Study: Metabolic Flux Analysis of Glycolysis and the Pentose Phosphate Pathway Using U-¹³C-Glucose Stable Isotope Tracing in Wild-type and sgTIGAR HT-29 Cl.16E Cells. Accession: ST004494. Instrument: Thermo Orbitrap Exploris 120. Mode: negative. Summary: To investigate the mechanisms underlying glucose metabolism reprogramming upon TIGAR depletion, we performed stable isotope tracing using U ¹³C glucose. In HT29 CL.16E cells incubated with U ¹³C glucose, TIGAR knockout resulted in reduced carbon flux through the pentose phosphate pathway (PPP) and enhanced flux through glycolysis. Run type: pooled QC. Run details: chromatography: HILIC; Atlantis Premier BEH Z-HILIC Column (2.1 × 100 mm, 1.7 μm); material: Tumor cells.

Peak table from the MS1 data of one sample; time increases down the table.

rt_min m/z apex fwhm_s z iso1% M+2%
3.44 176.056 3.3e5 2 - - -
3.44 174.829 3.0e5 1 - - -
3.44 562.588 2.8e5 2 - - -
3.44 518.606 2.8e5 2 - - -
3.44 173.057 2.7e5 1 - - -
3.44 275.987 2.7e5 2 - - -
3.44 458.651 2.4e5 2 - - -
3.44 504.630 2.4e5 3 - - -
3.44 328.757 2.3e5 2 - - -
3.44 268.082 2.2e5 2 - - -
3.44 574.568 2.2e5 2 - - -
3.44 810.397 2.2e5 2 - - -
3.44 578.562 2.1e5 2 - - -
3.44 238.913 2.1e5 1 - - -
3.44 154.881 2.1e5 3 - - -
3.44 78.919 2.1e5 1 - - -
3.44 126.020 2.0e5 2 - - -
3.44 80.917 1.9e5 1 - - -
3.44 808.399 1.9e5 2 - - -
3.44 138.890 1.8e5 2 - - -
3.44 204.056 1.8e5 2 - - -
3.44 85.029 1.7e5 2 - - -
3.44 132.868 1.6e5 2 - - -
3.44 98.949 1.6e5 34 - - -
3.44 282.778 1.6e5 2 - - -
3.44 207.068 1.4e5 1 - - -
3.44 159.939 1.4e5 2 - - -
3.44 580.560 1.3e5 2 - - -
3.44 152.937 1.2e5 3 - - -
3.44 266.804 1.2e6 2 - - -
3.44 179.056 1.1e6 2 - - -
3.44 132.900 1.1e6 1 - - -
3.44 168.832 1.0e6 2 - - -
3.44 361.007 9.8e5 2 - - -
3.44 155.911 9.1e5 2 - - -
3.44 96.922 8.3e5 2 - - -
3.44 157.908 8.0e5 2 - - -
3.44 180.860 7.5e5 2 - - -
3.44 278.981 7.4e5 2 - - -
3.44 219.845 7.1e5 2 - - -
3.44 255.822 6.8e5 1 - - -
3.44 205.052 6.8e5 2 - - -
3.44 71.014 6.6e5 2 - - -
3.44 257.819 6.1e5 3 - - -
3.44 192.034 6.1e5 2 - - -
3.44 150.887 6.0e5 2 - - -
3.44 277.074 6.0e5 2 - - -
3.44 221.053 5.9e5 3 - - -
3.44 342.912 5.9e5 1 - - -
3.44 339.913 5.8e5 1 - - -
3.44 221.842 5.7e5 1 - - -
3.44 152.884 5.6e5 2 - - -
3.44 177.860 5.6e5 2 - - -
3.44 258.109 5.5e5 2 - - -
3.44 340.911 5.5e5 1 - - -
3.44 174.861 5.4e5 2 - - -
3.44 239.077 4.3e5 2 - - -
3.44 80.002 4.0e5 2 - - -
3.44 336.914 3.7e5 1 - - -
3.44 182.862 3.7e5 3 - - -
3.44 96.020 3.7e5 2 - - -
3.44 318.131 3.6e5 2 - - -
3.44 369.122 3.6e5 2 - - -
3.44 101.024 3.6e5 2 - - -
3.44 144.870 3.3e5 2 - - -
3.44 176.859 3.3e5 2 - - -
3.44 191.020 3.2e5 2 - - -
3.44 158.847 3.2e5 2 - - -
3.44 70.030 3.0e5 2 - - -
3.44 284.775 2.7e5 2 - - -
3.44 382.956 2.6e5 1 - - -
3.44 182.857 2.6e5 2 - - -
3.44 520.603 2.5e5 2 - - -
3.44 286.772 2.5e5 3 - - -
3.44 187.042 2.3e5 2 - - -
3.44 219.870 2.3e5 1 - - -
3.44 144.032 2.3e5 3 - - -
3.44 161.842 2.3e5 2 - - -
3.44 304.978 2.2e5 3 - - -
3.44 179.860 2.1e5 2 - - -
3.44 160.038 2.0e5 3 - - -
3.44 149.046 2.0e5 2 - - -
3.44 828.367 1.9e5 2 - - -
3.44 277.051 1.9e5 2 - - -
3.44 223.050 1.8e5 4 - - -
3.44 159.905 1.8e5 2 - - -
3.44 230.801 1.8e5 2 - - -
3.44 82.030 1.7e5 5 - - -
3.44 119.024 1.6e5 3 - - -
3.44 170.829 1.5e5 2 - - -
3.44 159.845 1.4e5 2 - - -
3.44 245.043 1.4e5 2 - - -
3.44 184.859 1.3e5 1 - - -
3.44 154.934 1.3e5 2 - - -
3.44 179.856 1.3e5 3 - - -
3.45 318.010 1.0e6 2 - - -
3.45 132.886 9.6e5 2 - - -
3.45 470.082 7.9e5 1 - - -
3.45 223.009 5.5e5 2 - - -
3.45 84.991 5.4e5 3 - - -
3.45 80.965 4.8e5 2 - - -
3.45 146.867 4.7e5 2 - - -
3.45 198.954 4.7e5 2 - - -
3.45 145.027 4.2e5 3 - - -
3.45 258.921 3.9e5 3 - - -
3.45 203.074 3.6e5 2 - - -
3.45 275.017 2.5e5 1 - - -
3.45 146.035 2.2e5 3 - - -
3.45 121.016 2.1e5 3 - - -
3.45 211.001 1.9e5 3 - - -
3.45 293.010 1.7e5 2 - - -
3.45 90.010 1.4e5 2 - - -
3.45 241.029 1.3e5 2 - - -
3.46 118.992 3.0e5 2 - - -
3.47 838.672 2.3e5 5 - - -
3.47 944.011 1.7e5 4 - - -
3.48 126.031 2.6e5 2 - - -
3.48 694.667 2.0e5 8 - - -
3.48 197.973 1.5e5 10 - - -
3.48 874.670 1.2e5 6 - - -
3.49 980.679 1.5e5 5 - - -
3.49 943.014 1.3e5 3 2 97 -
3.50 117.019 1.2e6 2 - - -
3.50 209.155 3.5e5 15 - - -
3.50 70.946 3.0e5 10 - - -
3.50 72.943 1.8e5 10 - - -
3.50 221.958 1.4e5 5 - - -
3.50 99.926 1.1e6 6 - - -
3.50 838.006 3.1e5 4 - - -
3.50 253.145 2.2e5 11 - - -
3.50 112.015 1.9e5 2 - - -
3.50 872.675 1.8e5 4 - - -
3.50 693.335 1.8e5 4 - - -
3.50 839.503 1.6e5 3 - - -
3.50 731.999 1.5e5 6 - - -
3.50 835.009 1.4e5 8 3 87 -
3.50 838.505 1.4e5 3 - - -
3.50 767.334 1.3e5 3 - - -
3.51 193.979 2.7e5 9 - - -
3.51 942.015 2.0e5 4 - - -
3.51 783.004 1.5e5 4 - - -
3.51 696.664 1.3e5 6 - - -
3.52 225.934 3.3e5 4 - - -
3.52 836.674 2.1e5 6 3 124 -
3.52 730.001 1.9e5 9 - - -
3.52 146.988 1.7e5 11 - - -
3.52 874.006 1.5e5 8 - - -
3.52 498.990 1.5e5 5 - - -
3.52 126.056 1.4e5 6 - - -
3.52 112.999 5.5e5 7 - - -
3.52 138.860 2.9e5 7 - - -
3.52 99.009 2.6e5 9 - - -
3.52 173.082 2.6e5 10 - - -
3.52 100.926 1.5e5 7 - - -
3.52 873.340 1.4e5 9 - - -
3.53 73.030 1.1e6 7 - - -
3.53 128.892 9.9e5 5 - - -
3.53 162.982 8.8e5 10 - - -
3.53 126.031 4.4e5 10 - - -
3.53 140.976 3.7e5 10 - - -
3.53 105.019 3.0e5 8 - - -
3.53 227.931 2.4e5 4 - - -
3.53 695.332 1.9e5 7 - - -
3.53 188.002 1.8e5 2 - - -
3.53 945.010 1.7e5 6 - - -
3.53 839.004 1.7e5 5 - - -
3.53 159.887 1.2e5 5 - - -
3.54 130.042 4.4e5 6 - - -
3.54 82.954 3.5e5 9 - - -
3.54 80.002 3.5e5 10 - - -
3.54 211.072 2.1e5 6 - - -
3.54 165.019 2.0e5 5 - - -
3.54 154.947 1.9e5 7 - - -
3.54 158.082 1.7e5 10 - - -
3.54 113.989 1.7e5 13 - - -
3.54 109.016 1.6e5 11 - - -
3.54 144.970 1.4e5 7 - - -
3.54 165.833 1.4e5 2 - - -
3.54 227.960 1.2e5 3 - - -
3.54 318.980 7.7e5 11 - - -
3.54 187.098 5.8e5 9 - - -
3.54 145.051 4.3e5 8 - - -
3.54 195.976 3.2e5 10 - - -
3.54 836.008 2.7e5 3 - - -
3.54 87.973 2.4e5 10 - - -
3.54 159.066 1.7e5 7 - - -
3.54 694.001 1.7e5 6 - - -
3.54 785.001 1.4e5 8 - - -
3.55 87.045 3.0e5 8 - - -
3.55 104.013 1.9e5 7 - - -
3.55 288.979 1.7e5 10 - - -
3.55 89.970 1.6e5 10 - - -
3.55 184.984 1.5e5 10 - - -
3.55 136.026 1.4e5 10 - - -
3.56 142.051 7.9e5 10 - - -
3.56 88.040 5.7e5 14 - - -
3.56 100.040 3.7e5 9 - - -
3.56 160.038 2.8e5 6 - - -
3.56 146.035 2.6e5 10 - - -
3.56 121.016 2.4e5 11 - - -
